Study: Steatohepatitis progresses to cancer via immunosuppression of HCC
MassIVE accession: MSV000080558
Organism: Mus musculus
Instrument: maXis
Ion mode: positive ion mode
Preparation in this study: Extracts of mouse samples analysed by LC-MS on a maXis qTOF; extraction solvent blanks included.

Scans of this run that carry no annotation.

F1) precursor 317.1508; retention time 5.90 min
| ProductMz | Intensity |
| --- | --- |
| 180.1016 | 100 |
| 204.0369 | 24 |
| 137.0596 | 24 |
| 187.1171 | 20 |
| 196.0663 | 18 |
| 305.1859 | 16 |
| 236.0579 | 15 |
| 269.1903 | 14 |
| 303.1662 | 13 |
| 126.0906 | 12 |
| 224.0555 | 12 |
| 264.1405 | 12 |
| 293.2574 | 12 |
| 261.1294 | 12 |
| 304.1722 | 12 |
| 157.0994 | 11 |
| 203.1052 | 11 |
| 265.1596 | 11 |

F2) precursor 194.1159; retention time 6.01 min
| ProductMz | Intensity |
| --- | --- |
| 194.1140 | 100 |
| 135.0461 | 20 |
| 184.0872 | 10 |
| 186.9285 | 10 |
| 165.0491 | 9 |
| 179.0336 | 9 |
| 158.0179 | 8 |
| 191.1104 | 4 |

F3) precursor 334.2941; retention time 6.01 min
| ProductMz | Intensity |
| --- | --- |
| 334.2908 | 100 |
| 180.0960 | 21 |
| 288.1316 | 20 |
| 317.2795 | 18 |
| 81.0684 | 17 |
| 159.0909 | 17 |
| 137.1043 | 16 |
| 163.0653 | 15 |
| 279.2082 | 14 |
| 123.0569 | 13 |
| 321.1508 | 13 |
| 277.1794 | 12 |
| 203.0842 | 12 |
| 302.0997 | 12 |
| 312.1790 | 12 |
| 97.1043 | 12 |
| 149.0590 | 12 |
| 174.1275 | 12 |

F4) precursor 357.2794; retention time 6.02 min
| ProductMz | Intensity |
| --- | --- |
| 355.2592 | 100 |
| 109.0997 | 64 |
| 247.1873 | 57 |
| 81.0724 | 54 |
| 307.1032 | 50 |
| 263.2353 | 49 |
| 205.1963 | 44 |
| 123.1124 | 43 |
| 260.1660 | 43 |
| 138.1288 | 40 |
| 207.1321 | 39 |
| 179.1046 | 38 |
| 243.1968 | 38 |
| 93.0712 | 36 |
| 203.0792 | 36 |
| 237.1876 | 36 |
| 99.0443 | 35 |
| 107.0862 | 35 |

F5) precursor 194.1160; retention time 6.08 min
| ProductMz | Intensity |
| --- | --- |
| 194.1145 | 100 |
| 135.0433 | 34 |
| 91.0534 | 14 |
| 93.0185 | 14 |
| 171.9666 | 10 |

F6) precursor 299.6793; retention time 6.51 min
| ProductMz | Intensity |
| --- | --- |
| 256.1511 | 100 |
| 274.1664 | 70 |
| 247.1434 | 59 |
| 265.1547 | 55 |
| 238.1412 | 46 |
| 286.1715 | 42 |
| 147.1174 | 36 |
| 277.1670 | 29 |
| 259.9071 | 26 |
| 268.1561 | 23 |
| 177.0734 | 20 |
| 107.0876 | 19 |
| 267.1502 | 19 |
| 286.3400 | 19 |
| 233.1407 | 18 |
| 258.8367 | 17 |
| 252.2781 | 16 |
| 183.1066 | 16 |

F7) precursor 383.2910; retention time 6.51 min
| ProductMz | Intensity |
| --- | --- |
| 383.2886 | 100 |
| 131.0876 | 30 |
| 147.1146 | 28 |
| 381.2464 | 19 |
| 109.1019 | 19 |
| 209.1547 | 17 |
| 129.0697 | 17 |
| 381.2150 | 16 |
| 81.0686 | 15 |
| 321.0298 | 15 |
| 335.1579 | 15 |
| 175.1494 | 14 |
| 337.2136 | 14 |
| 177.0555 | 14 |
| 145.0421 | 13 |
| 195.1340 | 13 |
| 374.7199 | 13 |
| 99.0820 | 13 |

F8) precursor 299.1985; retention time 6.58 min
| ProductMz | Intensity |
| --- | --- |
| 253.1933 | 100 |
| 247.1468 | 86 |
| 238.1342 | 80 |
| 299.1993 | 64 |
| 238.2685 | 58 |
| 257.2496 | 58 |
| 114.0968 | 52 |
| 277.8030 | 48 |
| 166.1589 | 47 |
| 217.1594 | 46 |
| 256.1453 | 46 |
| 238.8382 | 44 |
| 282.2746 | 43 |
| 287.1665 | 43 |
| 105.0676 | 41 |
| 233.1354 | 41 |
| 250.1433 | 41 |
| 284.2872 | 41 |

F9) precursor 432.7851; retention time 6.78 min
| ProductMz | Intensity |
| --- | --- |
| 412.2720 | 100 |
| 421.2782 | 65 |
| 357.2782 | 56 |
| 431.2491 | 46 |
| 413.2368 | 27 |
| 412.7698 | 25 |
| 421.7856 | 25 |
| 430.7768 | 19 |
| 402.7532 | 18 |
| 413.7761 | 16 |
| 395.2249 | 15 |
| 403.2614 | 13 |
| 126.9443 | 13 |
| 423.2757 | 13 |
| 369.2316 | 12 |
| 223.1676 | 12 |
| 411.2633 | 12 |
| 195.1358 | 12 |

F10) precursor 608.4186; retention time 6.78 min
| ProductMz | Intensity |
| --- | --- |
| 357.2786 | 100 |
| 608.4162 | 86 |
| 358.2833 | 56 |
| 449.2565 | 48 |
| 467.2627 | 33 |
| 432.2477 | 32 |
| 413.2383 | 31 |
| 431.2406 | 27 |
| 606.3326 | 27 |
| 605.3617 | 23 |
| 396.2280 | 20 |
| 161.1315 | 19 |
| 482.3123 | 17 |
| 340.1875 | 16 |
| 606.3720 | 16 |
| 402.2493 | 16 |
| 216.1807 | 15 |
| 159.1160 | 15 |

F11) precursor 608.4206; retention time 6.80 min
| ProductMz | Intensity |
| --- | --- |
| 608.4179 | 100 |
| 357.2707 | 42 |
| 449.2567 | 30 |
| 413.2380 | 26 |
| 599.9279 | 25 |
| 431.2433 | 20 |
| 396.2310 | 18 |
| 395.2281 | 14 |
| 467.2547 | 14 |
| 514.3229 | 14 |
| 599.4060 | 14 |
| 358.2843 | 13 |
| 304.1837 | 11 |
| 230.1992 | 11 |
| 277.2385 | 11 |
| 303.1623 | 10 |
| 432.2424 | 10 |
| 211.1079 | 9 |

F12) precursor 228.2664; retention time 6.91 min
| ProductMz | Intensity |
| --- | --- |
| 228.2664 | 100 |
| 157.0981 | 12 |
| 219.1149 | 11 |
| 131.9631 | 10 |
| 162.9959 | 10 |
| 81.0736 | 9 |
| 115.0735 | 9 |
| 173.0840 | 8 |
| 219.0545 | 7 |
| 218.1084 | 7 |
| 215.0548 | 6 |
| 195.0042 | 4 |
| 158.0079 | 4 |

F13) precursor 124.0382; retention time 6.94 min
| ProductMz | Intensity |
| --- | --- |
| 124.0383 | 100 |
| 78.0329 | 6 |

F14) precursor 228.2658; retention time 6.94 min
| ProductMz | Intensity |
| --- | --- |
| 228.2658 | 100 |
| 85.9633 | 14 |
| 178.0264 | 14 |
| 206.1282 | 13 |
| 174.0965 | 12 |
| 214.1360 | 12 |
| 101.0235 | 11 |
| 90.9697 | 11 |
| 168.0531 | 10 |
| 225.9812 | 10 |
| 163.9398 | 9 |
| 188.1034 | 9 |
| 123.0419 | 7 |
| 202.8823 | 7 |
| 113.0936 | 6 |
| 134.0121 | 6 |
| 204.0882 | 6 |
| 186.0036 | 6 |

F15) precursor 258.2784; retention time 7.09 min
| ProductMz | Intensity |
| --- | --- |
| 258.2786 | 100 |
| 240.2789 | 16 |
| 197.0454 | 15 |
| 240.1568 | 12 |
| 245.1518 | 12 |
| 223.0450 | 10 |
| 149.0114 | 9 |
| 238.1597 | 9 |
| 196.1021 | 9 |
| 184.9829 | 8 |
| 175.1506 | 8 |
| 179.1111 | 8 |
| 216.1233 | 8 |
| 139.0279 | 7 |
| 240.1337 | 6 |
| 256.2569 | 5 |
| 194.0560 | 5 |

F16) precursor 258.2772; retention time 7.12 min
| ProductMz | Intensity |
| --- | --- |
| 258.2777 | 100 |
| 195.0143 | 7 |
| 120.0376 | 5 |
| 234.1154 | 5 |
| 191.0729 | 4 |
| 217.0861 | 4 |
| 243.7560 | 4 |
| 83.0869 | 4 |
| 126.0281 | 4 |
| 167.0190 | 4 |
| 212.9923 | 4 |
| 240.2627 | 4 |
| 196.1380 | 3 |
| 143.1012 | 3 |
| 241.2727 | 3 |
| 136.9178 | 3 |
| 140.9852 | 3 |
| 223.0498 | 3 |

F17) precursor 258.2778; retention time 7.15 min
| ProductMz | Intensity |
| --- | --- |
| 258.2762 | 100 |
| 236.1335 | 5 |
| 198.0846 | 4 |
| 187.0877 | 4 |
| 148.9980 | 4 |
| 173.1517 | 4 |
| 201.0089 | 4 |
| 214.1017 | 4 |
| 227.0937 | 4 |
| 229.2156 | 4 |
| 241.2959 | 4 |
| 166.9648 | 4 |
| 241.2671 | 3 |
| 136.9313 | 3 |
| 131.0012 | 2 |

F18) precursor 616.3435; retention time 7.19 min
| ProductMz | Intensity |
| --- | --- |
| 616.3527 | 100 |
| 286.0640 | 77 |
| 580.3297 | 30 |
| 498.2831 | 28 |
| 520.2766 | 27 |
| 313.2735 | 25 |
| 337.2581 | 25 |
| 462.2669 | 23 |
| 521.2776 | 18 |
| 598.3317 | 18 |
| 199.1520 | 16 |
| 463.2748 | 15 |
| 422.3203 | 15 |
| 122.0481 | 14 |
| 171.1162 | 13 |
| 484.2637 | 13 |
| 395.2568 | 12 |
| 169.0724 | 11 |

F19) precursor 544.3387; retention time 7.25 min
| ProductMz | Intensity |
| --- | --- |
| 184.0715 | 100 |
| 544.3320 | 87 |
| 526.3336 | 23 |
| 498.4840 | 19 |
| 488.3359 | 16 |
| 507.4922 | 15 |
| 185.0712 | 15 |
| 527.3344 | 14 |
| 179.1476 | 14 |
| 131.0820 | 13 |
| 484.2382 | 12 |
| 528.2554 | 11 |
| 542.3186 | 11 |
| 202.9923 | 10 |
| 354.9575 | 10 |
| 333.1929 | 10 |
| 126.0228 | 10 |
| 340.2061 | 10 |

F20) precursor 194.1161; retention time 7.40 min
| ProductMz | Intensity |
| --- | --- |
| 194.1147 | 100 |
| 153.0930 | 11 |
| 152.9614 | 9 |
| 149.1321 | 8 |
| 100.9902 | 7 |
| 190.9780 | 7 |
| 135.0439 | 5 |

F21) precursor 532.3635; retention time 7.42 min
| ProductMz | Intensity |
| --- | --- |
| 532.3643 | 100 |
| 530.3441 | 20 |
| 201.0629 | 17 |
| 489.7683 | 12 |
| 343.2528 | 11 |
| 331.1955 | 10 |
| 267.1865 | 10 |
| 333.1560 | 10 |
| 530.2933 | 10 |
| 528.8155 | 10 |
| 529.2960 | 9 |
| 500.5113 | 9 |
| 511.3164 | 9 |
| 530.3832 | 9 |
| 449.2074 | 8 |
| 223.1602 | 8 |
| 276.2396 | 8 |
| 300.1928 | 8 |

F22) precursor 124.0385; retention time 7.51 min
| ProductMz | Intensity |
| --- | --- |
| 124.0384 | 100 |
| 123.0543 | 36 |
| 124.0881 | 26 |
| 123.0926 | 10 |

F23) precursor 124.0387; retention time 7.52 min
| ProductMz | Intensity |
| --- | --- |
| 124.0383 | 100 |
| 84.9609 | 14 |

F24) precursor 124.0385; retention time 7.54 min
| ProductMz | Intensity |
| --- | --- |
| 124.0384 | 100 |
| 97.0283 | 5 |

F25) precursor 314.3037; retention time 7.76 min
| ProductMz | Intensity |
| --- | --- |
| 314.2993 | 100 |
| 284.2918 | 27 |
| 223.0433 | 22 |
| 254.0961 | 16 |
| 184.0457 | 12 |
| 295.2231 | 12 |
| 221.1358 | 12 |
| 96.0928 | 11 |
| 172.9485 | 11 |
| 268.2935 | 11 |
| 285.2953 | 11 |
| 272.0547 | 10 |
| 291.0049 | 10 |
| 296.2770 | 10 |
| 243.2262 | 10 |
| 220.9337 | 9 |
| 266.2860 | 9 |
| 247.2380 | 9 |

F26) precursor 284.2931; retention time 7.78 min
| ProductMz | Intensity |
| --- | --- |
| 284.2904 | 100 |
| 266.2804 | 26 |
| 268.3008 | 17 |
| 195.1753 | 12 |
| 268.1154 | 12 |
| 135.1166 | 11 |
| 136.9333 | 10 |
| 271.1205 | 10 |
| 149.1297 | 10 |
| 210.9744 | 10 |
| 267.2293 | 10 |
| 262.1130 | 10 |
| 172.9547 | 9 |
| 256.1057 | 9 |
| 269.2471 | 9 |
| 246.9776 | 9 |
| 195.0898 | 8 |
| 245.0555 | 8 |

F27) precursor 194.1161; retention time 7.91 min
| ProductMz | Intensity |
| --- | --- |
| 194.1146 | 100 |
| 135.0473 | 25 |
| 134.0647 | 10 |
| 179.9012 | 5 |
| 178.8846 | 4 |
| 181.7943 | 4 |

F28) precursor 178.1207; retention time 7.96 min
| ProductMz | Intensity |
| --- | --- |
| 178.1200 | 100 |
| 119.0478 | 19 |
| 119.0761 | 12 |
| 167.0219 | 7 |

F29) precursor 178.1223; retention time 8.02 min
| ProductMz | Intensity |
| --- | --- |
| 178.1197 | 100 |
| 119.0460 | 10 |
| 167.0185 | 9 |
| 140.9953 | 8 |

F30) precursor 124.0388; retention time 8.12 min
| ProductMz | Intensity |
| --- | --- |
| 124.0390 | 100 |
| 96.0417 | 5 |
